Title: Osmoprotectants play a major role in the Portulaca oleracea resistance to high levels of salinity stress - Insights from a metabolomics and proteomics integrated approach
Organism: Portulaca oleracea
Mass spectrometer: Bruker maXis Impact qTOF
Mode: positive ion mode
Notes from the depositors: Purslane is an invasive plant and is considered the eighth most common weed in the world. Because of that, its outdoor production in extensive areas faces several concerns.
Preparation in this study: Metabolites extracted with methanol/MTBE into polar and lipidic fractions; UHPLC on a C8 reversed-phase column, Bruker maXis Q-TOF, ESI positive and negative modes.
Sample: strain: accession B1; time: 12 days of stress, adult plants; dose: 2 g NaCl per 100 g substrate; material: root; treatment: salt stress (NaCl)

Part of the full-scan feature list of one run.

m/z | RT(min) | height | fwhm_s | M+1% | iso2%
102.1 | 12.69 | 1.5e3 | 2 | - | -
225.1 | 12.70 | 1.3e3 | 2 | - | -
149.0 | 12.73 | 1.4e3 | 3 | - | -
201.0 | 12.76 | 1.6e3 | 4 | - | -
132.0 | 12.80 | 1.3e3 | 3 | - | -
119.1 | 12.82 | 1.5e3 | 7 | - | -
218.0 | 12.83 | 1.5e3 | 7 | - | -
225.1 | 12.83 | 1.5e3 | 4 | - | -
103.1 | 12.84 | 1.6e3 | 5 | - | -
102.1 | 12.86 | 1.3e3 | 3 | - | -
159.0 | 12.87 | 1.2e3 | 3 | - | -
254.2 | 12.92 | 2.5e3 | 4 | - | -
225.1 | 12.99 | 1.2e3 | 3 | - | -
132.0 | 13.03 | 1.5e3 | 6 | - | -
149.0 | 13.07 | 1.3e3 | 3 | - | -
318.3 | 13.11 | 2.3e3 | 4 | - | -
119.1 | 13.15 | 1.2e3 | 2 | - | -
116.0 | 13.18 | 1.5e3 | 4 | - | -
105.0 | 13.19 | 1.7e3 | 4 | - | -
226.2 | 13.21 | 1.4e3 | 3 | - | -
394.1 | 13.25 | 2.2e3 | 4 | - | -
436.1 | 13.25 | 1.3e3 | 2 | - | -
345.1 | 13.25 | 2.5e3 | 4 | - | -
323.1 | 13.25 | 2.4e3 | 4 | - | -
264.0 | 13.25 | 1.7e3 | 4 | - | -
116.0 | 13.30 | 1.5e3 | 5 | - | -
102.1 | 13.30 | 1.8e3 | 14 | - | -
160.0 | 13.30 | 1.8e3 | 4 | - | -
100.1 | 13.30 | 1.8e3 | 4 | - | -
107.0 | 13.30 | 1.2e3 | 4 | - | -
149.0 | 13.31 | 1.6e3 | 10 | - | -
287.1 | 13.31 | 1.2e3 | 2 | - | -
158.2 | 13.36 | 1.4e3 | 12 | - | -
105.0 | 13.39 | 1.7e3 | 18 | - | -
261.9 | 13.39 | 1.3e3 | 5 | - | -
78.0 | 13.40 | 1.6e3 | 7 | - | -
225.1 | 13.40 | 1.5e3 | 3 | - | -
203.0 | 13.41 | 1.1e3 | 3 | - | -
233.9 | 13.41 | 1.4e3 | 4 | - | -
107.0 | 13.45 | 1.9e3 | 9 | - | -
371.3 | 13.46 | 2.5e3 | 4 | - | -
268.3 | 13.47 | 1.8e3 | 3 | - | -
179.1 | 13.47 | 1.7e3 | 3 | - | -
160.0 | 13.48 | 1.5e3 | 10 | - | -
86.5 | 13.50 | 1.2e3 | 3 | - | -
225.1 | 13.52 | 1.3e3 | 6 | - | -
116.0 | 13.52 | 1.9e3 | 13 | - | -
186.0 | 13.54 | 1.3e3 | 4 | - | -
256.9 | 13.55 | 1.3e3 | 3 | - | -
233.9 | 13.55 | 1.1e3 | 2 | - | -
243.9 | 13.56 | 1.7e3 | 12 | - | -
105.0 | 13.57 | 1.2e3 | 6 | - | -
304.3 | 13.58 | 2.4e3 | 7 | - | -
345.1 | 13.61 | 2.2e3 | 4 | - | -
282.0 | 13.61 | 1.6e3 | 3 | - | -
323.1 | 13.62 | 2.5e3 | 4 | - | -
394.1 | 13.62 | 2.5e3 | 5 | - | -
225.1 | 13.62 | 1.8e3 | 7 | - | -
538.0 | 13.62 | 1.5e3 | 4 | - | -
264.0 | 13.64 | 1.9e3 | 4 | - | -
256.3 | 13.65 | 1.8e3 | 7 | - | -
160.0 | 13.65 | 1.5e3 | 4 | - | -
158.2 | 13.67 | 1.4e3 | 5 | - | -
233.9 | 13.69 | 1.3e3 | 3 | - | -
149.0 | 13.71 | 1.4e3 | 7 | - | -
162.0 | 13.71 | 1.2e3 | 3 | - | -
284.9 | 13.72 | 1.2e3 | 3 | - | -
86.5 | 13.74 | 1.6e3 | 1 | - | -
185.0 | 13.74 | 1.2e3 | 3 | - | -
256.3 | 13.77 | 1.7e3 | 3 | - | -
79.0 | 13.78 | 1.4e3 | 7 | - | -
86.5 | 13.80 | 1.5e3 | 4 | - | -
162.0 | 13.84 | 1.5e3 | 6 | - | -
149.0 | 13.85 | 1.3e3 | 2 | - | -
114.0 | 13.85 | 1.4e3 | 6 | - | -
185.0 | 13.86 | 1.4e3 | 2 | - | -
209.2 | 13.90 | 1.7e3 | 4 | - | -
86.5 | 13.90 | 1.6e3 | 16 | - | -
453.2 | 13.91 | 1.9e3 | 22 | - | -
263.9 | 13.92 | 1.5e3 | 3 | - | -
225.1 | 13.95 | 1.9e3 | 6 | - | -
452.2 | 13.95 | 1.3e3 | 2 | - | -
100.0 | 13.96 | 1.4e3 | 4 | - | -
141.1 | 13.97 | 1.2e3 | 7 | - | -
114.0 | 13.98 | 1.3e3 | 3 | - | -
263.9 | 13.98 | 1.4e3 | 4 | - | -
256.9 | 13.99 | 2.1e3 | 27 | - | -
162.0 | 13.99 | 1.8e3 | 18 | - | -
149.0 | 14.00 | 1.5e3 | 8 | - | -
195.1 | 14.02 | 2.0e3 | 4 | - | -
141.1 | 14.02 | 1.2e3 | 7 | - | -
185.0 | 14.04 | 1.6e3 | 4 | - | -
338.3 | 14.06 | 2.3e3 | 38 | - | -
142.0 | 14.06 | 1.5e3 | 3 | - | -
263.9 | 14.10 | 1.6e3 | 7 | - | -
245.9 | 14.12 | 1.7e3 | 12 | - | -
141.1 | 14.12 | 1.2e3 | 2 | - | -
233.9 | 14.13 | 2.3e3 | 27 | - | -
99.0 | 14.14 | 1.4e3 | 7 | - | -
79.0 | 14.15 | 1.9e3 | 23 | - | -
97.5 | 14.15 | 1.4e3 | 4 | - | -
284.9 | 14.16 | 1.8e3 | 13 | - | -
225.1 | 14.16 | 1.5e3 | 5 | - | -
124.1 | 14.17 | 1.9e3 | 8 | - | -
326.0 | 14.17 | 1.8e3 | 8 | - | -
100.0 | 14.17 | 1.2e3 | 3 | - | -
458.1 | 14.18 | 1.3e3 | 6 | - | -
367.1 | 14.18 | 1.2e3 | 3 | - | -
349.0 | 14.20 | 1.4e3 | 7 | - | -
699.2 | 14.20 | 1.5e3 | 4 | - | -
86.5 | 14.20 | 1.3e3 | 3 | - | -
367.1 | 14.21 | 1.2e3 | 3 | - | -
721.2 | 14.22 | 2.3e3 | 5 | - | -
801.1 | 14.22 | 1.9e3 | 3 | - | -
340.2 | 14.22 | 2.2e3 | 5 | - | -
540.0 | 14.22 | 2.2e3 | 9 | - | -
463.1 | 14.22 | 2.1e3 | 8 | - | -
361.1 | 14.23 | 2.4e3 | 5 | - | -
436.1 | 14.23 | 2.0e3 | 6 | - | -
331.0 | 14.23 | 1.8e3 | 7 | - | -
241.1 | 14.23 | 2.0e3 | 6 | - | -
225.1 | 14.23 | 1.4e3 | 3 | - | -
561.0 | 14.24 | 1.2e3 | 6 | - | -
539.0 | 14.25 | 1.6e3 | 7 | - | -
141.1 | 14.26 | 1.7e3 | 13 | - | -
134.0 | 14.30 | 1.4e3 | 6 | - | -
399.4 | 14.30 | 1.9e3 | 4 | - | -
139.0 | 14.30 | 1.4e3 | 6 | - | -
124.1 | 14.33 | 1.5e3 | 6 | - | -
146.0 | 14.33 | 1.4e3 | 7 | - | -
97.5 | 14.33 | 1.9e3 | 8 | - | -
109.0 | 14.33 | 1.4e3 | 3 | - | -
200.2 | 14.35 | 2.6e3 | 4 | - | -
162.0 | 14.36 | 2.5e3 | 43 | - | -
149.0 | 14.36 | 2.3e3 | 19 | - | -
225.1 | 14.36 | 1.5e3 | 2 | - | -
99.0 | 14.36 | 1.6e3 | 7 | - | -
280.3 | 14.37 | 2.1e3 | 10 | - | -
110.5 | 14.37 | 1.2e3 | 3 | - | -
101.1 | 14.38 | 1.2e3 | 3 | - | -
112.0 | 14.39 | 1.8e3 | 34 | - | -
109.0 | 14.39 | 1.4e3 | 3 | - | -
201.0 | 14.39 | 1.2e3 | 1 | - | -
97.5 | 14.42 | 1.8e3 | 2 | - | -
139.0 | 14.43 | 1.7e3 | 3 | - | -
122.0 | 14.46 | 1.2e3 | 8 | - | -
273.1 | 14.47 | 1.3e3 | 4 | - | -
101.1 | 14.47 | 1.7e3 | 4 | - | -
86.5 | 14.47 | 1.4e3 | 10 | - | -
225.1 | 14.47 | 1.2e3 | 3 | - | -
121.1 | 14.48 | 2.1e3 | 25 | - | -
185.0 | 14.49 | 1.9e3 | 35 | - | -
443.2 | 14.50 | 2.4e3 | 4 | - | -
97.5 | 14.50 | 1.8e3 | 16 | - | -
139.0 | 14.52 | 1.4e3 | 7 | - | -
465.2 | 14.52 | 1.3e3 | 3 | - | -
235.9 | 14.52 | 1.6e3 | 8 | - | -
453.2 | 14.53 | 2.0e3 | 23 | - | -
327.1 | 14.53 | 2.2e3 | 4 | - | -
88.5 | 14.53 | 1.4e3 | 6 | - | -
141.1 | 14.54 | 1.5e3 | 11 | - | -
79.0 | 14.55 | 2.1e3 | 50 | - | -
100.0 | 14.55 | 1.7e3 | 17 | - | -
109.0 | 14.55 | 1.6e3 | 5 | - | -
117.0 | 14.56 | 2.2e3 | 32 | - | -
258.9 | 14.56 | 2.0e3 | 8 | - | -
101.0 | 14.58 | 1.3e3 | 3 | - | -
134.0 | 14.59 | 1.8e3 | 7 | - | -
101.1 | 14.61 | 1.5e3 | 3 | - | -
279.2 | 14.62 | 1.5e3 | 4 | - | -
101.5 | 14.64 | 1.4e3 | 3 | - | -
215.9 | 14.64 | 1.9e3 | 35 | - | -
133.9 | 14.65 | 1.4e3 | 4 | - | -
296.3 | 14.66 | 2.5e3 | 20 | - | -
235.9 | 14.66 | 1.2e3 | 4 | - | -
479.2 | 14.69 | 2.1e3 | 32 | - | -
100.0 | 14.69 | 1.7e3 | 5 | - | -
258.9 | 14.69 | 1.3e3 | 2 | - | -
109.0 | 14.70 | 1.7e3 | 12 | - | -
101.1 | 14.71 | 1.8e3 | 4 | - | -
139.0 | 14.71 | 1.5e3 | 8 | - | -
225.1 | 14.71 | 1.3e3 | 5 | - | -
146.0 | 14.71 | 1.3e3 | 5 | - | -
235.2 | 14.72 | 1.9e3 | 4 | - | -
134.0 | 14.73 | 1.6e3 | 5 | - | -
100.1 | 14.76 | 1.1e3 | 4 | - | -
457.3 | 14.77 | 2.3e3 | 3 | - | -
316.3 | 14.78 | 2.6e3 | 5 | - | -
183.0 | 14.78 | 2.3e3 | 31 | - | -
134.0 | 14.79 | 1.5e3 | 4 | - | -
97.5 | 14.79 | 1.5e3 | 3 | - | -
312.4 | 14.79 | 1.8e3 | 11 | - | -
141.1 | 14.82 | 1.8e3 | 24 | - | -
238.1 | 14.83 | 1.2e3 | 4 | - | -
281.2 | 14.83 | 1.5e3 | 3 | - | -
99.0 | 14.83 | 1.3e3 | 3 | - | -
121.1 | 14.86 | 1.6e3 | 20 | - | -
134.0 | 14.86 | 1.4e3 | 4 | - | -
313.2 | 14.89 | 2.3e3 | 5 | - | -
100.0 | 14.89 | 1.4e3 | 7 | - | -
